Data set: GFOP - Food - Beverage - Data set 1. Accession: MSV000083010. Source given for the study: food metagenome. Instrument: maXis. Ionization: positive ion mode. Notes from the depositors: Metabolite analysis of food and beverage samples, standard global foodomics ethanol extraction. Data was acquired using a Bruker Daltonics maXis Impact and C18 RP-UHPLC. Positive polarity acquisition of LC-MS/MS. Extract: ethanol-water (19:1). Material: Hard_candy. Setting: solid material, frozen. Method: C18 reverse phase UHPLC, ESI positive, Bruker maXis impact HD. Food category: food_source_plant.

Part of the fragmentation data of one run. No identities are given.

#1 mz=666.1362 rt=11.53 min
- >70%: 409.2650, 467.3094, 505.3353, 621.4213
- 30-70%: 447.2882, 389.2537, 496.3297, 563.3776, 438.2848, 380.2441, 564.3840, 525.3478, 351.2239, 409.7688, 371.2415, 117.0899, 313.1978
- 10-30%: 331.2047, 438.7953, 365.1068, 448.2970, 554.8762, 496.8260, 467.8120, 429.2804, 342.2199, 554.3740, 186.1220

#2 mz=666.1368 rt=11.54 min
- >70%: 447.2929, 409.2668, 438.2878
- 30-70%: 621.4164, 389.2489, 496.3285, 505.3342, 563.3779, 380.2458, 467.3099, 525.3484, 438.7903, 331.2077, 117.0894, 409.7675, 186.1208, 371.2382, 467.8051
- 10-30%: 351.2245, 175.1286, 496.8339, 506.3415, 448.2994, 365.1004, 525.8522, 487.3278, 313.1986, 157.1195

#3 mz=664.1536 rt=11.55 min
- >70%: 447.2898, 621.4249, 438.2855, 505.3319, 467.3093
- 30-70%: 389.2511, 409.2632, 563.3789, 438.7876, 496.3331, 117.0896, 351.2224, 380.2453, 448.2956, 525.3521, 409.7745, 467.8173, 554.3691, 496.8305, 380.7432, 313.1990, 175.1290, 331.2084, 371.2419
- 10-30%: 390.2543, 525.8514, 157.1024, 429.2816

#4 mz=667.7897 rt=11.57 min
- >70%: 667.7899
- <10%: 447.2924, 409.2660, 467.3092, 563.3783, 438.2870, 505.3380, 380.2450, 389.2507, 621.4203, 496.3294, 525.3520, 409.7660, 175.1322, 117.0899, 351.2234, 438.7882, 371.2411, 313.2004, 467.8121, 554.3727, 331.2118, 564.3782, 448.2988, 622.4178, 390.2550, 186.1250, 496.8340

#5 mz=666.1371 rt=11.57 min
- >70%: 467.3075, 409.2679, 447.2927, 438.2905, 505.3370, 563.3785
- 30-70%: 380.2487, 389.2500, 409.7689, 621.4218, 117.0899, 496.3302, 467.8098, 186.1236, 525.3520, 438.7939, 496.8334, 313.1972, 622.4261, 331.2103
- 10-30%: 157.1026, 342.2183, 554.3748, 612.4185, 351.2260, 175.1312, 554.8735, 564.3790

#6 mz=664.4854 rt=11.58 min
- >70%: 389.2520, 447.2948, 467.3090, 505.3353, 438.2899, 496.3290, 380.2472
- 30-70%: 409.2695, 621.4186, 117.0900, 563.3796, 409.7682, 525.3497, 175.1315, 496.8294, 554.3725, 467.8136, 186.1217, 380.7469, 438.7943, 351.2254, 506.3403, 371.2413, 622.4288, 525.8530
- 10-30%: 233.1714, 564.3814, 313.1980

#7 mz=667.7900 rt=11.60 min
- >70%: 667.7896
- <10%: 409.2674, 447.2939, 438.2893, 467.3091, 621.4203, 389.2499, 505.3357, 563.3768, 380.2456, 496.3314, 467.8142, 351.2244, 525.3539, 409.7680, 438.7917, 175.1327, 117.0901, 371.2407, 496.8365, 331.2099, 313.1974, 448.2968, 186.1228, 525.8516, 380.7513, 342.2192, 554.3727

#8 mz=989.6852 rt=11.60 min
- >70%: 989.6860
- <10%: 679.4551, 621.4249, 157.1215, 987.1957, 795.5430, 447.2982, 737.5026, 563.3764, 853.5814, 854.5917, 117.0895, 186.1251, 564.3779, 175.1343, 505.3365, 215.1431, 157.1023, 273.1856, 233.1749, 389.2482, 911.6196, 881.5609, 987.7009, 680.4689, 796.5488, 986.7017, 738.5135

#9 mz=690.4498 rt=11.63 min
- >70%: 667.4534, 667.7890
- 30-70%: 668.1212
- 10-30%: 668.4595, 687.1317
- <10%: 686.8037, 687.4648, 365.1109, 668.7917, 527.1676, 688.4618

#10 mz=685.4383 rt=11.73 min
- >70%: 685.4369
- <10%: 667.7836, 438.2861, 667.4581, 409.2661, 679.4618, 505.3330, 365.1106, 467.3056, 563.3769, 389.2535, 668.1235, 496.2789, 409.7618, 438.7897, 525.3491, 682.4567, 280.9625, 621.4241, 447.2888, 665.4568, 553.3506, 117.0911, 115.0728, 497.3421, 390.2500, 603.9158, 496.3206

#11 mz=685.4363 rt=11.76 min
- >70%: 685.4366
- <10%: 609.3937

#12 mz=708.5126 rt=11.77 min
- >70%: 551.3288, 607.3911, 663.4540, 495.2658
- 30-70%: 608.3935, 664.4543
- 10-30%: 552.3319, 496.2708, 686.8003, 439.2060, 687.1472
- <10%: 665.4557, 687.4722, 609.3989, 553.3387, 497.2744, 365.1071, 708.5190, 441.2082, 383.1378, 687.8026

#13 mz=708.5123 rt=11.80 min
- >70%: 607.3929, 551.3303, 663.4544
- 30-70%: 495.2650, 608.3929, 664.4574, 552.3314
- 10-30%: 687.1362, 686.7991, 496.2701, 609.4039, 439.2026
- <10%: 687.4703, 553.3404, 687.8040, 365.1042, 665.4640, 497.2777, 440.2026, 705.8049, 686.1214, 688.1423

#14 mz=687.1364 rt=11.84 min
- >70%: 687.1355
- 30-70%: 685.4363
- <10%: 409.2658, 438.2880, 679.4598, 447.2914, 467.3089, 496.3305, 389.2515, 380.2455, 621.4203, 505.3356, 438.7885, 563.3756, 467.8124, 525.3482, 313.1982, 351.2259, 554.3699, 409.7688, 175.1317, 496.8376, 371.2375, 331.2090, 117.0905, 186.1251, 380.7447, 99.0783

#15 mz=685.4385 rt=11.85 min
- >70%: 685.4365
- 10-30%: 467.3100, 438.2882, 409.2675, 679.4602, 447.2931, 505.3346
- <10%: 496.3300, 621.4190, 563.3730, 380.2428, 389.2530, 525.3491, 554.3716, 409.7669, 438.7906, 117.0889, 467.8102, 186.1223, 680.4638, 175.1331, 496.8327, 351.2250, 313.1970, 371.2415, 622.4183, 380.7468, 233.1728

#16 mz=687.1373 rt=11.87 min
- >70%: 687.1375
- 10-30%: 685.4386
- <10%: 438.2878, 467.3090, 447.2927, 409.2669, 679.4620, 621.4183, 505.3357, 389.2524, 563.3741, 496.3291, 380.2454, 467.8120, 496.8329, 525.3486, 438.7900, 380.7471, 351.2270, 680.4696, 175.1329, 554.3698, 186.1243, 117.0889, 313.1982, 409.7652, 233.1760, 583.3969

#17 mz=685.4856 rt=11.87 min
- >70%: 467.3096, 505.3349, 447.2929, 438.2882, 389.2516, 409.2670, 621.4208, 679.4605, 563.3757
- 30-70%: 496.3304, 380.2460, 525.3527, 438.7883, 351.2246, 680.4712, 467.8105, 554.3738, 409.7686, 583.3928, 371.2420, 496.8304, 313.1982, 380.7512, 117.0910, 186.1224, 622.4179
- 10-30%: 448.2940, 331.2102

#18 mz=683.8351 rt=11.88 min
- >70%: 438.2886, 409.2674, 679.4620, 447.2935, 467.3093, 496.3297
- 30-70%: 505.3345, 621.4210, 389.2498, 380.2470, 563.3762, 525.3511, 554.3693, 409.7685, 438.7892, 117.0886, 175.1316, 680.4690, 351.2262, 525.8523, 496.8286, 313.1983, 371.2401, 380.7498, 467.8117, 186.1225
- 10-30%: 157.1038, 506.3357

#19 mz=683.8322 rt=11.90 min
- >70%: 409.2668, 438.2883, 679.4630, 467.3087, 496.3313, 447.2943, 380.2450, 505.3360, 389.2504, 621.4225
- 30-70%: 563.3777, 438.7913, 467.8126, 525.3517, 351.2273, 117.0897, 554.3726, 186.1238, 409.7700, 496.8315, 313.1968
- 10-30%: 680.4639, 380.7487, 622.4224, 448.2964, 371.2403, 331.2097, 175.1329

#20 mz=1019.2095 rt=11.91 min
- >70%: 1019.2077
- <10%: 1017.6978, 795.5438, 679.4583, 911.6274, 737.5087, 505.3313, 563.3726, 621.4073, 175.1349, 447.2969, 1016.7469, 365.0969, 738.4993, 206.1343, 389.2649, 186.1246, 969.6545, 853.5692, 622.4200, 854.5929, 99.0788

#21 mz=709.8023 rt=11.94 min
- >70%: 687.1379, 686.8027
- 30-70%: 687.4695, 687.8062
- 10-30%: 706.4861, 706.8202, 706.1404, 688.1425, 551.3231, 663.4535, 365.1050
- <10%: 495.2632, 707.7242, 607.4005, 707.9763, 707.4834, 664.4564, 707.1672, 688.4601

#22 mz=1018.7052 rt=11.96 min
- >70%: 1018.7076
- <10%: 621.4229, 853.5980, 389.2481, 911.6436, 365.1105, 969.6654, 99.0810, 505.3320, 563.3750, 679.4720, 795.5455, 1016.2180, 157.1218

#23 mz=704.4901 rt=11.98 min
- >70%: 686.8015, 687.1400
- 30-70%: 687.4672, 365.1075, 641.5103, 438.2952
- 10-30%: 438.7896, 481.3162, 351.2279, 607.3915, 687.8058, 342.7209, 510.8384, 447.2977, 157.1227, 423.2614, 177.1184

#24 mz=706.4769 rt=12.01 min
- >70%: 706.4828
- 30-70%: 641.5123, 687.1341, 686.8045
- 10-30%: 687.4709, 642.5178
- <10%: 690.4590, 643.5161, 496.3387, 551.3303, 365.1055, 505.3363, 438.2858, 423.2604, 687.8072, 679.4652, 539.3477, 607.3877, 117.0900, 621.4252, 525.3544, 313.2011, 447.2968, 496.8246, 495.2647, 452.7839, 467.8089, 389.2539

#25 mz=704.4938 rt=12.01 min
- >70%: 641.5137, 686.8040
- 30-70%: 687.1401, 117.0886, 365.1051, 409.2754, 495.2692, 438.2904
- 10-30%: 607.3905, 452.2917, 690.7979, 394.2479, 447.2979, 467.3083, 438.7910, 563.3640, 496.3359, 525.3445, 591.3780, 380.2485, 510.3236, 175.1337, 554.3687, 215.1432, 533.3317, 186.1230, 687.4728, 621.4139

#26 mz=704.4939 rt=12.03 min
- >70%: 641.5057, 686.8050
- 30-70%: 690.4666, 687.1332, 175.1327, 505.3365, 438.2921, 394.2444, 380.2436, 496.3361, 389.2516, 409.2674, 447.2926, 467.3106, 417.2436, 622.4249, 409.7709, 117.0893, 215.1460, 554.3740, 525.3578, 621.4110, 510.3323, 533.3319
- 10-30%: 679.4537, 313.1968, 475.2888, 481.3069

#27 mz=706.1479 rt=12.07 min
- >70%: 706.1482
- <10%: 438.2908, 467.3116, 496.3325, 621.4209, 686.7975, 447.2931, 380.2489, 389.2503, 467.8087, 525.3495, 563.3721, 679.4548, 505.3339, 496.8280, 641.5107, 409.2642, 554.8726, 186.1230, 452.2837, 365.1082, 409.7650, 351.2238, 438.7861, 687.1399, 533.3292, 117.0902, 487.3329

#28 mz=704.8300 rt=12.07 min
- >70%: 467.3093, 679.4601, 409.2668, 438.2889, 505.3301, 621.4197
- 30-70%: 389.2508, 447.3005, 496.8298, 563.3759, 380.2449, 680.4615, 496.3299, 175.1300, 481.3050, 438.7928, 641.5063, 525.3462, 117.0915, 467.8134, 690.4736, 233.1711, 351.7262, 475.2949
- 10-30%: 686.7983, 612.4110, 468.3114, 365.1062

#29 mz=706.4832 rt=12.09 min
- >70%: 706.4836
- <10%: 467.3082, 641.5108, 438.2895, 409.2654, 447.2910, 389.2515, 621.4198, 496.3291, 380.2447, 505.3347, 679.4634, 117.0912, 563.3771, 186.1227, 554.3698, 438.7877, 467.8123, 496.8321, 525.3491, 409.7697, 642.5201, 423.2671, 429.2844, 525.8492, 554.8756, 175.1335, 351.2259

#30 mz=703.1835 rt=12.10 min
- >70%: 438.2894, 496.3323, 447.2907, 467.3093, 679.4606, 496.8334, 621.4154
- 30-70%: 409.2684, 380.2422, 505.3367, 389.2564, 438.7885, 525.3531, 117.0903, 467.8064, 563.3780, 554.3736, 175.1307, 622.4211, 400.2642, 583.3928, 409.7676, 186.1232
- 10-30%: 448.2949, 331.2126, 380.7497, 351.2241, 680.4733
